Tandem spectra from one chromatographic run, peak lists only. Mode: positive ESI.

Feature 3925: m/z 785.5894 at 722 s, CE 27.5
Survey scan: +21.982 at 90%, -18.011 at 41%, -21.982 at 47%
86.0966 = 7 / 91.9492 = 10 / 91.9546 = 5 / 162.9561 = 5 / 184.0740 = 100 / 185.0775 = 7

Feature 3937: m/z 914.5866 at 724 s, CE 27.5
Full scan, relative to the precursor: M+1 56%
86.0966 = 23 / 91.9495 = 10 / 146.9823 = 41 / 184.0746 = 17 / 355.3231 = 6 / 641.5490 = 11 / 663.5352 = 100 / 787.5270 = 32
846.6033 = 17

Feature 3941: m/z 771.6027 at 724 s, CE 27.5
86.0967 = 7 / 91.9513 = 10 / 184.0739 = 100 / 185.0774 = 3

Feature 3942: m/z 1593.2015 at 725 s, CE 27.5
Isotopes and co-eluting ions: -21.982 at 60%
120.1607 = 41 / 136.4848 = 39 / 146.9815 = 100 / 158.3248 = 38 / 243.3142 = 46 / 336.5627 = 55 / 455.3181 = 60 / 537.9493 = 59
735.5379 = 63 / 1175.9236 = 74

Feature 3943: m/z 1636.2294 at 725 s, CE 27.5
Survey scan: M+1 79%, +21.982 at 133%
122.9716 = 8 / 146.9822 = 13 / 159.6927 = 10 / 184.0742 = 100 / 188.0094 = 8 / 197.5002 = 9 / 260.5380 = 10 / 322.5229 = 12
792.3474 = 14 / 1381.6332 = 15

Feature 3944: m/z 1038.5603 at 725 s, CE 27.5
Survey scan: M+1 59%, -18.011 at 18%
86.0969 = 36 / 91.9532 = 100 / 95.0825 = 29 / 117.9246 = 29 / 146.9826 = 86 / 548.8708 = 31 / 638.9999 = 31 / 651.5303 = 95
775.5215 = 79 / 834.5906 = 61

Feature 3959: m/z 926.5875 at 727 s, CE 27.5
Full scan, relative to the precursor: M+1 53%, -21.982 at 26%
75.0587 = 6 / 86.0968 = 23 / 91.9487 = 11 / 91.9546 = 8 / 146.9820 = 40 / 597.8248 = 5 / 653.5515 = 9 / 675.5337 = 100
799.5259 = 39 / 858.5950 = 12

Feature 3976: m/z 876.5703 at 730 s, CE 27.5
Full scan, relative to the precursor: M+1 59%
86.0967 = 34 / 91.9479 = 9 / 91.9531 = 28 / 146.9823 = 100 / 184.0743 = 13 / 603.5367 = 38 / 625.5189 = 96 / 690.9459 = 13
749.5040 = 38 / 808.5806 = 36

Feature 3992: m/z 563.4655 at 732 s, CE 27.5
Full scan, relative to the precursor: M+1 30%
91.9494 = 100 / 143.0344 = 33 / 401.6787 = 33 / 563.4661 = 92

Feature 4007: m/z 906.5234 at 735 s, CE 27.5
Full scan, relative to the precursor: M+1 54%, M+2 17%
91.9526 = 75 / 112.1094 = 17 / 119.0787 = 16 / 441.3896 = 16 / 532.2319 = 15 / 838.5286 = 100 / 859.7982 = 20

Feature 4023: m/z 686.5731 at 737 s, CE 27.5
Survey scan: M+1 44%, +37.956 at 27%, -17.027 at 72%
91.9527 = 100 / 136.9637 = 31 / 197.8451 = 33 / 210.0934 = 31 / 505.3256 = 41 / 528.1667 = 45

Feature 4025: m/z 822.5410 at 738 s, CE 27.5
86.0966 = 7 / 146.9822 = 10 / 184.0739 = 100 / 639.5344 = 5 / 822.5366 = 3

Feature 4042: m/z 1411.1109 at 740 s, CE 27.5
146.9827 = 49 / 359.1696 = 25 / 563.5430 = 43 / 585.5246 = 29 / 709.5130 = 100 / 768.5927 = 23 / 769.1541 = 23 / 956.5753 = 25

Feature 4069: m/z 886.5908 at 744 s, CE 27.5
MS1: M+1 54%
86.0968 = 46 / 91.9481 = 21 / 91.9541 = 30 / 146.9823 = 100 / 355.7187 = 17 / 613.5477 = 22 / 635.5385 = 41 / 703.5586 = 52
759.5356 = 84 / 878.0226 = 16

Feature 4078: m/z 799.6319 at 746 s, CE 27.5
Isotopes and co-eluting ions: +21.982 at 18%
86.0966 = 5 / 184.0739 = 100 / 185.0775 = 26 / 186.0783 = 18

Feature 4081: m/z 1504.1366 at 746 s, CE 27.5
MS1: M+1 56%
146.9818 = 41 / 186.0769 = 27 / 204.0873 = 48 / 205.0914 = 16 / 264.2692 = 24 / 265.2722 = 21 / 677.5462 = 36 / 678.5505 = 28
802.5452 = 18 / 1197.7971 = 100

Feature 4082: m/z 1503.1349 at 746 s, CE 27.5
126.0555 = 24 / 138.0553 = 16 / 144.0659 = 19 / 146.9821 = 16 / 186.0768 = 44 / 204.0871 = 100 / 205.0910 = 30 / 264.2693 = 50
265.2729 = 37 / 677.5483 = 40

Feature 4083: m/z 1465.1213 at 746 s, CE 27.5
126.0557 = 18 / 146.9820 = 50 / 186.0768 = 40 / 204.0878 = 59 / 264.2693 = 100 / 617.5463 = 22 / 630.6189 = 18 / 639.5346 = 75
763.5239 = 26 / 822.5973 = 32

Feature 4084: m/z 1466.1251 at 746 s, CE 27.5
146.9821 = 60 / 186.0772 = 31 / 204.0872 = 48 / 264.2693 = 100 / 265.2724 = 34 / 639.5302 = 41 / 640.5380 = 43 / 763.5237 = 16
822.5993 = 15 / 1328.6548 = 14

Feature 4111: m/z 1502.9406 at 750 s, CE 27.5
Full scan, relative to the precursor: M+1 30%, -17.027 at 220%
126.0556 = 26 / 138.0554 = 14 / 146.9827 = 13 / 186.0767 = 60 / 187.0797 = 17 / 204.0871 = 100 / 205.0909 = 27 / 264.2695 = 56
265.2732 = 30 / 677.5460 = 22

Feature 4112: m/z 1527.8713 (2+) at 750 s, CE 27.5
352.0629 = 19 / 1003.0789 = 6 / 1197.8026 = 73 / 1198.8005 = 100 / 1305.7747 = 7 / 1306.7985 = 9 / 1508.8464 = 7 / 1509.8540 = 19
1527.8757 = 34 / 1752.4283 = 6

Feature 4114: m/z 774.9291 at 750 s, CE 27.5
91.9507 = 9 / 120.9666 = 20 / 164.0089 = 24 / 184.0740 = 100 / 185.0777 = 19 / 307.3006 = 6 / 352.0623 = 18 / 463.2234 = 8
633.5255 = 15 / 731.4966 = 10

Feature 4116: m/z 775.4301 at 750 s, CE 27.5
91.9486 = 31 / 91.9552 = 22 / 120.9667 = 39 / 164.0087 = 40 / 184.0740 = 100 / 185.0774 = 18 / 307.3023 = 11 / 352.0627 = 53
634.5233 = 16 / 732.4995 = 19

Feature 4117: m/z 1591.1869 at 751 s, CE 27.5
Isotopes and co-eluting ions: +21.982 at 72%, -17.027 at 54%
184.0737 = 100 / 185.0771 = 8 / 226.1310 = 6 / 268.2116 = 7 / 311.8858 = 7 / 372.6582 = 7 / 416.4294 = 6 / 448.4832 = 8
498.3788 = 9 / 591.0010 = 8

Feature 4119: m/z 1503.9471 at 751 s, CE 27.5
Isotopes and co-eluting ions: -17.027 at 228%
138.0553 = 15 / 146.9824 = 20 / 186.0771 = 33 / 204.0878 = 41 / 264.2714 = 26 / 265.2729 = 23 / 677.5463 = 22 / 970.8250 = 15
1197.8036 = 100 / 1228.4320 = 15

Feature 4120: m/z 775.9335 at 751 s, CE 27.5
86.0967 = 9 / 91.9502 = 21 / 120.9668 = 27 / 129.0729 = 8 / 164.0091 = 30 / 184.0742 = 100 / 185.0778 = 24 / 197.8736 = 8
352.0614 = 37 / 732.5052 = 21

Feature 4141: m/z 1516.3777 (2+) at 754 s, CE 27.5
451.6156 = 7 / 487.8656 = 7 / 542.1663 = 9 / 575.1882 = 7 / 638.3269 = 7 / 1197.8004 = 100 / 1198.7897 = 35 / 1316.7950 = 8
1438.4196 = 8 / 1707.1086 = 8

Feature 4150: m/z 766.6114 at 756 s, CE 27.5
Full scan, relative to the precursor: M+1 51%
86.0967 = 4 / 184.0740 = 100

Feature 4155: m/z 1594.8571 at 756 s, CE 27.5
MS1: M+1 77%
122.2515 = 15 / 146.9822 = 17 / 152.3989 = 23 / 162.2106 = 17 / 186.5673 = 19 / 236.0493 = 19 / 423.4830 = 22 / 583.0399 = 26
716.9187 = 27 / 1197.7964 = 100

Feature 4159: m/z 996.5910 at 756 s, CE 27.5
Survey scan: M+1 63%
86.0968 = 36 / 91.9504 = 75 / 137.8501 = 21 / 146.9821 = 58 / 152.8751 = 20 / 439.1016 = 22 / 677.5541 = 100 / 688.4421 = 27
801.5349 = 53 / 865.5718 = 28

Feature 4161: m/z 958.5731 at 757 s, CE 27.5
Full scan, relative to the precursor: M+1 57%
89.0598 = 27 / 91.9527 = 100 / 146.9820 = 94 / 302.9833 = 26 / 356.7737 = 23 / 639.5358 = 48

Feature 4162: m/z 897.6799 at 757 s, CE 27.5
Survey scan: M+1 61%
62.9598 = 14 / 91.9508 = 100 / 122.9771 = 18 / 184.0742 = 73 / 463.9290 = 21 / 833.4919 = 20

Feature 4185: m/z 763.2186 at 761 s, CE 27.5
86.0966 = 4 / 184.0740 = 100 / 185.0774 = 7

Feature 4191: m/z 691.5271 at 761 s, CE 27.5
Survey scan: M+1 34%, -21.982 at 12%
88.9615 = 23 / 91.9503 = 90 / 116.9906 = 21 / 148.1696 = 27 / 149.8234 = 24 / 184.0741 = 27 / 246.8641 = 21 / 379.1649 = 27
492.2318 = 29 / 691.5268 = 100

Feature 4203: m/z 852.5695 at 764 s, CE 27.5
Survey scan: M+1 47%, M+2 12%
86.0967 = 28 / 91.9489 = 9 / 146.9822 = 100 / 184.0740 = 29 / 293.8158 = 4 / 432.2317 = 4 / 579.5374 = 23 / 601.5176 = 52
725.5117 = 29 / 784.5829 = 25

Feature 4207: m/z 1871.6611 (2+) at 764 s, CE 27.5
318.3858 = 8 / 323.6501 = 8 / 348.2635 = 8 / 719.5840 = 10 / 784.5839 = 12 / 1171.7833 = 100 / 1172.7887 = 65 / 1173.7815 = 18
1599.0012 = 13 / 2295.5361 = 16

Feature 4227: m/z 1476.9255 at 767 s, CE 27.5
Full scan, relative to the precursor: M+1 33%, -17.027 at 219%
126.0556 = 26 / 138.0554 = 15 / 144.0656 = 20 / 186.0758 = 43 / 204.0868 = 100 / 205.0909 = 30 / 206.0917 = 11 / 264.2701 = 37
265.2723 = 28 / 587.5925 = 10

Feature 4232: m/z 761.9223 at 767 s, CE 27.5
86.0966 = 4 / 184.0739 = 100 / 185.0773 = 10

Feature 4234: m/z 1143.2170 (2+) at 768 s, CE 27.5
352.0639 = 26 / 601.5221 = 58 / 725.5146 = 50 / 784.5861 = 40 / 1171.7833 = 100 / 1172.7915 = 63 / 1337.2234 = 25 / 1500.8547 = 36
1501.8741 = 32 / 1512.3363 = 25

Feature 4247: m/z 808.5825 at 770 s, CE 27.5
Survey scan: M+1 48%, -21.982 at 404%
86.0967 = 32 / 91.9532 = 14 / 146.9823 = 77 / 184.0739 = 100 / 603.5316 = 7 / 624.5654 = 5 / 625.5043 = 17 / 625.5742 = 31
749.5707 = 14 / 808.5933 = 4

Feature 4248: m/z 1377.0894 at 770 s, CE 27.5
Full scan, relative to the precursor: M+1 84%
146.9822 = 100 / 250.0228 = 9 / 362.6911 = 9 / 579.5306 = 32 / 601.5143 = 52 / 725.5098 = 43 / 784.5795 = 33

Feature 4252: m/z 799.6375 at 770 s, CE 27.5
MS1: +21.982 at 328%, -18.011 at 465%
86.0966 = 4 / 91.9490 = 5 / 91.9552 = 3 / 184.0739 = 100 / 185.0772 = 13 / 186.0785 = 3

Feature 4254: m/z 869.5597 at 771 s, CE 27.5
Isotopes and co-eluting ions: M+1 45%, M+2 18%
86.0968 = 27 / 91.9534 = 41 / 114.1449 = 15 / 146.9818 = 100 / 601.5152 = 34 / 611.6967 = 17 / 752.5308 = 33

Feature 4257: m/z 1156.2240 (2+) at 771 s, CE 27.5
282.8295 = 18 / 627.5334 = 48 / 628.5474 = 27 / 751.5288 = 61 / 810.6084 = 47 / 1171.7944 = 100 / 1172.7833 = 62 / 1500.8542 = 29
1501.8785 = 27 / 1626.5972 = 31

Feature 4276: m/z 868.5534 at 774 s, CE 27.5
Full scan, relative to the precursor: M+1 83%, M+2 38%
86.0967 = 44 / 91.9505 = 61 / 146.9821 = 100 / 605.5475 = 29 / 627.5347 = 65 / 660.3096 = 17 / 751.5234 = 40 / 810.6003 = 22
845.0776 = 16 / 852.3177 = 14

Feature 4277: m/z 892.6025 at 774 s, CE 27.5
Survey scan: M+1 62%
86.0968 = 42 / 91.9519 = 49 / 146.9822 = 100 / 184.0738 = 39 / 199.7659 = 11 / 227.1297 = 11 / 605.5516 = 18 / 627.5353 = 59
751.5234 = 29 / 810.5947 = 21

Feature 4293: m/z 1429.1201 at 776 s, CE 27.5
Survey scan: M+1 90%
146.9822 = 98 / 467.2537 = 6 / 605.5526 = 41 / 627.5339 = 100 / 751.5272 = 54 / 810.6014 = 48

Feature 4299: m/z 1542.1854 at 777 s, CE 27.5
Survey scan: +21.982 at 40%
125.0005 = 4 / 146.9818 = 5 / 184.0740 = 100 / 185.0782 = 7 / 197.4493 = 3 / 624.6145 = 3 / 730.4489 = 3 / 835.8532 = 3
870.8325 = 3 / 1360.3047 = 4

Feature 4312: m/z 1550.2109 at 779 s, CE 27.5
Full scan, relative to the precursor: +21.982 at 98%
184.0739 = 100 / 185.0773 = 4 / 1338.9445 = 3

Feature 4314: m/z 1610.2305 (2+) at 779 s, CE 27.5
605.5529 = 21 / 627.5341 = 97 / 650.5892 = 80 / 651.5905 = 20 / 751.5306 = 76 / 774.5781 = 71 / 775.5867 = 29 / 810.6026 = 100
811.6079 = 26 / 833.6551 = 50

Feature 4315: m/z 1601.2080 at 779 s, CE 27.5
124.9998 = 4 / 146.9823 = 10 / 184.0739 = 100 / 185.0774 = 9 / 627.5367 = 5 / 628.5347 = 7 / 629.5392 = 4 / 752.5289 = 4
811.6068 = 3 / 812.6112 = 4

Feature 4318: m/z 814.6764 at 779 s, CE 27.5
86.0967 = 4 / 184.0740 = 100 / 185.0774 = 9 / 186.0784 = 6

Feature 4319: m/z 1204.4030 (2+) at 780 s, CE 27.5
184.0731 = 4 / 467.2538 = 5 / 605.5519 = 29 / 606.5580 = 12 / 627.5348 = 100 / 628.5383 = 35 / 751.5272 = 65 / 752.5325 = 23
810.6021 = 93 / 811.6022 = 39

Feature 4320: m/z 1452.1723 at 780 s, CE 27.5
146.9824 = 10 / 178.9759 = 4 / 240.2746 = 4 / 292.9940 = 4 / 360.9598 = 5 / 650.5861 = 100 / 774.5795 = 61 / 833.6459 = 17
979.0549 = 5

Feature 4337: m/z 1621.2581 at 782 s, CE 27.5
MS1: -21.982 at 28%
146.9822 = 34 / 184.0739 = 33 / 627.5347 = 31 / 628.5355 = 20 / 650.5871 = 100 / 651.5911 = 73 / 774.5795 = 52 / 775.5840 = 42
810.5997 = 21 / 833.6520 = 20

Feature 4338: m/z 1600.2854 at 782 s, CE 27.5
146.9822 = 18 / 184.0739 = 100 / 185.0777 = 6 / 605.5496 = 5 / 627.5347 = 12 / 628.5385 = 13 / 751.5258 = 7 / 752.5321 = 10
811.6057 = 9 / 812.6022 = 6

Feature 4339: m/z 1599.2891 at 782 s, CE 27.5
146.9823 = 33 / 184.0739 = 100 / 605.5521 = 13 / 606.5552 = 8 / 627.5341 = 36 / 628.5372 = 26 / 751.5262 = 19 / 752.5303 = 16
810.6024 = 19 / 811.6047 = 16

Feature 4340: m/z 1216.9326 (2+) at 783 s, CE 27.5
627.5331 = 57 / 628.5365 = 35 / 650.5862 = 100 / 651.5903 = 63 / 751.5299 = 47 / 774.5803 = 65 / 775.5831 = 43 / 810.6012 = 61
811.6024 = 46 / 833.6524 = 33

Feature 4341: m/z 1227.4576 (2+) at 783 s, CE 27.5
627.5371 = 19 / 650.5861 = 100 / 651.5896 = 35 / 751.5270 = 17 / 774.5799 = 86 / 775.5831 = 26 / 810.5994 = 22 / 811.6063 = 11
833.6525 = 49 / 834.6530 = 22

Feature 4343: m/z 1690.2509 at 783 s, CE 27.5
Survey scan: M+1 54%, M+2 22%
146.9818 = 27 / 627.5377 = 27 / 628.5347 = 13 / 650.5848 = 100 / 651.5892 = 33 / 751.5231 = 24 / 774.5759 = 50 / 775.5803 = 36
810.6041 = 29 / 833.6570 = 26

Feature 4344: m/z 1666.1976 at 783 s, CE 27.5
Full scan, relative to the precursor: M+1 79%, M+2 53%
146.9821 = 68 / 605.5538 = 30 / 623.0661 = 15 / 627.5334 = 99 / 650.5865 = 20 / 651.5878 = 15 / 751.5233 = 88 / 774.5818 = 15
810.5998 = 100 / 884.5168 = 16

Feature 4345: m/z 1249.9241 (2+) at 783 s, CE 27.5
627.5393 = 74 / 650.5885 = 100 / 651.5939 = 52 / 751.5269 = 76 / 752.5359 = 44 / 774.5829 = 91 / 775.5817 = 57 / 810.6046 = 94
811.6063 = 74 / 834.6551 = 45

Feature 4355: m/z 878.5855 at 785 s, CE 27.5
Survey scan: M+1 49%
86.0967 = 33 / 91.9489 = 3 / 146.9822 = 100 / 184.0738 = 3 / 467.2549 = 4 / 605.5524 = 28 / 627.5344 = 73 / 751.5275 = 34
810.6002 = 32

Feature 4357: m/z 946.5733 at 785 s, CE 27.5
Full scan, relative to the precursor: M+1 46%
86.0967 = 33 / 91.9471 = 14 / 91.9535 = 39 / 146.9822 = 100 / 331.8264 = 6 / 399.9510 = 6 / 605.5532 = 28 / 627.5350 = 69
751.5296 = 51 / 810.6017 = 34

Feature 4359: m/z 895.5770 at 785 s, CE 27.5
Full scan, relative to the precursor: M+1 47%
86.0967 = 42 / 91.9481 = 15 / 91.9541 = 25 / 146.9823 = 100 / 157.1810 = 10 / 605.5508 = 19 / 627.5347 = 61 / 727.5783 = 10
751.5226 = 34 / 810.5906 = 25

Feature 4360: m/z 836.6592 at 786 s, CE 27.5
86.0967 = 13 / 91.9519 = 4 / 146.9822 = 21 / 184.0739 = 100 / 652.5917 = 3 / 653.5836 = 10 / 777.5961 = 5

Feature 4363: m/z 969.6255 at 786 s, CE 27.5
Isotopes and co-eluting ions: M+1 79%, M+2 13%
86.0968 = 22 / 91.9476 = 9 / 91.9537 = 19 / 146.9822 = 12 / 650.5864 = 100 / 774.5807 = 53 / 779.7604 = 7 / 833.6556 = 14
848.1552 = 6 / 855.7189 = 7

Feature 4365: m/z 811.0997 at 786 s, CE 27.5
86.0967 = 21 / 146.9822 = 58 / 184.0740 = 100 / 605.5514 = 10 / 627.5342 = 17 / 628.5389 = 3 / 751.5294 = 4

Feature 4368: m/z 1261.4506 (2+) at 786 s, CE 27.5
627.5352 = 23 / 650.5884 = 100 / 651.5920 = 32 / 774.5773 = 93 / 775.5810 = 29 / 810.6025 = 35 / 833.6523 = 51 / 1856.1118 = 13
1898.0726 = 14 / 2217.5723 = 14

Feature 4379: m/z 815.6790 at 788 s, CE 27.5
86.0967 = 4 / 184.0740 = 100 / 185.0775 = 13

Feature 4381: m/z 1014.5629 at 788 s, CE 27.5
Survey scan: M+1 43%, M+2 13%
86.0967 = 37 / 91.9529 = 58 / 146.9825 = 100 / 299.7548 = 15 / 605.5486 = 23 / 627.5356 = 93 / 699.8660 = 17 / 751.5242 = 63
810.6026 = 95 / 860.5668 = 17

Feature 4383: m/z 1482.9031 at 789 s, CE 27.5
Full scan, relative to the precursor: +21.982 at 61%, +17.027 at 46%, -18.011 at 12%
126.0553 = 36 / 138.0556 = 25 / 146.9821 = 32 / 186.0766 = 57 / 204.0878 = 100 / 262.2534 = 59 / 290.0883 = 24 / 822.4935 = 20
1090.6523 = 21 / 1360.1256 = 20

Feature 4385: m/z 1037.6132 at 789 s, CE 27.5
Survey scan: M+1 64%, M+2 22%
86.0965 = 15 / 91.9520 = 43 / 146.9825 = 12 / 246.3031 = 11 / 650.5858 = 100 / 774.5771 = 50 / 833.6547 = 27

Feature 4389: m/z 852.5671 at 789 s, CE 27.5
86.0967 = 10 / 91.9495 = 12 / 146.9824 = 20 / 184.0740 = 100 / 185.0773 = 10 / 186.0787 = 4 / 204.1496 = 4 / 232.9827 = 4
601.5181 = 12 / 725.5149 = 7

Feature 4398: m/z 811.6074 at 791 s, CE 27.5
86.0967 = 5 / 146.9823 = 6 / 184.0740 = 100

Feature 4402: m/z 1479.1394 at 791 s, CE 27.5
146.9821 = 100 / 576.7390 = 19 / 627.5339 = 72 / 628.5351 = 59 / 741.2451 = 19 / 751.5182 = 45 / 752.5251 = 26 / 810.6058 = 22
811.6015 = 25 / 1004.2982 = 19

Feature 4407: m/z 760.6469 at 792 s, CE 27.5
86.0967 = 3 / 91.9524 = 4 / 184.0740 = 100 / 185.0772 = 4

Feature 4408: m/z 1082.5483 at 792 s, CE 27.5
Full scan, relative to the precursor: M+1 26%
86.0969 = 32 / 91.9531 = 100 / 102.8730 = 28 / 134.8225 = 26 / 146.9829 = 72 / 627.5333 = 91 / 751.5262 = 60 / 772.9819 = 33
810.5940 = 75

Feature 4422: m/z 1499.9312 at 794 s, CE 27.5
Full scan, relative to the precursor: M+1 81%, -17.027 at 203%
126.0554 = 25 / 138.0553 = 18 / 186.0772 = 47 / 204.0877 = 100 / 262.2539 = 53 / 290.0892 = 23 / 580.0465 = 21 / 630.6219 = 20
824.2148 = 16 / 1419.6324 = 16

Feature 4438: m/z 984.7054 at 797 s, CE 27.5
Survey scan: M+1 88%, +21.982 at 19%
91.9491 = 58 / 164.3509 = 19 / 168.4707 = 17 / 171.3368 = 15 / 188.5979 = 15 / 219.1757 = 33 / 625.5239 = 100

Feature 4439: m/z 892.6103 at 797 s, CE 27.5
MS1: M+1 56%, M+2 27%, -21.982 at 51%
86.0968 = 29 / 91.9497 = 100 / 146.9824 = 65 / 184.0738 = 68 / 576.3783 = 27 / 624.5677 = 46 / 748.5516 = 27 / 751.5280 = 44
876.5843 = 28

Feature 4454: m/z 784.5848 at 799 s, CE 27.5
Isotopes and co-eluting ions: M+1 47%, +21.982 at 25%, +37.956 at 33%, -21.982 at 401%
86.0966 = 18 / 91.9482 = 5 / 91.9542 = 6 / 146.9823 = 58 / 184.0740 = 100 / 185.0766 = 5 / 579.5408 = 12 / 601.5191 = 16
725.5023 = 5 / 784.5793 = 5

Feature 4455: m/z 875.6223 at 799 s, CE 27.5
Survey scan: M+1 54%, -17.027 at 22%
86.0967 = 20 / 91.9487 = 7 / 91.9545 = 4 / 146.9820 = 19 / 184.0742 = 6 / 200.8319 = 3 / 624.5710 = 100 / 748.5667 = 46
807.6332 = 14

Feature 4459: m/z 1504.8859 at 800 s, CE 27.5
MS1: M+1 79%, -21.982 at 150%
119.8926 = 10 / 133.0889 = 11 / 181.8053 = 11 / 263.0495 = 11 / 300.8893 = 11 / 1139.0151 = 12 / 1197.8014 = 100

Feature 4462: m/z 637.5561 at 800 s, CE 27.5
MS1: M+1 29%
57.0703 = 53 / 67.0545 = 77 / 69.0338 = 51 / 81.0703 = 44 / 83.0859 = 49 / 91.9540 = 100 / 93.0701 = 47 / 259.0288 = 43
307.2979 = 78 / 352.7116 = 48

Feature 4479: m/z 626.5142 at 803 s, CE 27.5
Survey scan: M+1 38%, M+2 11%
60.6228 = 22 / 77.3506 = 22 / 87.1872 = 21 / 91.9526 = 100 / 94.5903 = 25 / 102.2929 = 25 / 131.3919 = 26 / 133.7523 = 24
205.4308 = 29 / 262.2542 = 62

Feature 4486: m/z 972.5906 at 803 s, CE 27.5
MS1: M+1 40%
86.0971 = 35 / 91.9508 = 100 / 93.9500 = 17 / 140.9582 = 18 / 146.9821 = 90 / 254.7116 = 19 / 653.5506 = 33

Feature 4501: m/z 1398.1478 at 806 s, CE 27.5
134.0151 = 22 / 146.9822 = 100 / 182.8961 = 27 / 213.2198 = 29 / 627.5300 = 93 / 751.5262 = 53 / 810.5898 = 40 / 997.2194 = 32

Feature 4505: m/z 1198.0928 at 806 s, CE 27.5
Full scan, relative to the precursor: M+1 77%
91.9490 = 4 / 609.5349 = 4 / 610.5417 = 100 / 611.5422 = 4

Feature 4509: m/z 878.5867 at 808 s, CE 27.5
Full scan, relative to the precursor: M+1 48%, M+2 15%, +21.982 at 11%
86.0967 = 30 / 91.9482 = 14 / 91.9542 = 15 / 146.9823 = 100 / 319.3465 = 7 / 605.5531 = 19 / 627.5341 = 54 / 630.9633 = 8
751.5255 = 28 / 810.5913 = 19

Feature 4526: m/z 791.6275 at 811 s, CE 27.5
91.9494 = 12 / 184.0737 = 78 / 185.0776 = 29 / 186.0789 = 17 / 252.2702 = 11 / 262.2537 = 18 / 263.2563 = 8 / 264.2693 = 100
265.2724 = 71 / 283.2848 = 8

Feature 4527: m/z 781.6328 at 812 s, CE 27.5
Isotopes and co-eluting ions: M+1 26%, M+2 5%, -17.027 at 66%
91.9518 = 16 / 146.9820 = 10 / 184.0739 = 100 / 185.0775 = 12 / 228.0805 = 4 / 439.2771 = 4 / 450.8377 = 4 / 779.6429 = 4

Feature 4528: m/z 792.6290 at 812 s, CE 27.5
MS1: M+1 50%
57.0702 = 3 / 91.9502 = 10 / 184.0739 = 100 / 185.0769 = 4 / 263.2568 = 4 / 264.2690 = 22 / 265.2727 = 20 / 266.2769 = 5
414.7333 = 3 / 733.9535 = 4

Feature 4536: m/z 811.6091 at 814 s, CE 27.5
86.0967 = 5 / 146.9822 = 4 / 184.0739 = 100

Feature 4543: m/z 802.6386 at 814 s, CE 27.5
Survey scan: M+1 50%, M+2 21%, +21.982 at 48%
86.0969 = 8 / 91.9537 = 10 / 146.9826 = 7 / 184.0739 = 100 / 187.9245 = 3 / 226.2432 = 3 / 283.3165 = 3 / 779.6505 = 4

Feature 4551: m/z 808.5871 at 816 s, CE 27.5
86.0968 = 25 / 91.9502 = 16 / 146.9823 = 34 / 184.0740 = 100 / 262.2527 = 8 / 264.2688 = 28 / 603.5328 = 5 / 624.5731 = 7
625.5861 = 31 / 749.5577 = 10

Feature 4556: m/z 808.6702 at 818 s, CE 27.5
86.0965 = 25 / 91.9498 = 14 / 146.9823 = 34 / 184.0740 = 100 / 192.9958 = 4 / 262.2544 = 11 / 264.2697 = 20 / 519.1270 = 4
625.5842 = 39 / 749.5571 = 11

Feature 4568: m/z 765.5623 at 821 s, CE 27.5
91.9514 = 96 / 184.0742 = 40 / 203.1192 = 100 / 235.0912 = 94 / 236.0984 = 52 / 401.0933 = 31 / 424.5003 = 28 / 582.1160 = 29
658.0447 = 28 / 709.4955 = 85

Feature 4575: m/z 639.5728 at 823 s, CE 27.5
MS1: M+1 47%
57.0340 = 34 / 57.0703 = 100 / 71.0857 = 50 / 85.1015 = 80 / 91.9489 = 64 / 91.9542 = 56 / 93.9009 = 27 / 99.9530 = 29
608.6718 = 37

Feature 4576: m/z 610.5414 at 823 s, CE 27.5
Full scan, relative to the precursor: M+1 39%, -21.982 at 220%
55.9237 = 17 / 91.9480 = 39 / 91.9534 = 50 / 130.1333 = 24 / 237.2007 = 21 / 563.1340 = 25 / 610.5452 = 100

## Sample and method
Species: Mus musculus
Mass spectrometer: Thermo Q Exactive Orbitrap
Study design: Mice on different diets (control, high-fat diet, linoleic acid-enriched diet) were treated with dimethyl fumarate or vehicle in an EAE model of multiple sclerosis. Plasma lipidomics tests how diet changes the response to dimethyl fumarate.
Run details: medium: high-fat diet; treatment: dimethyl fumarate; material: blood plasma; chromatography: Reversed phase; Thermo Acclaim C30 (150 x 2.1mm,3um); diet: HFD
Title: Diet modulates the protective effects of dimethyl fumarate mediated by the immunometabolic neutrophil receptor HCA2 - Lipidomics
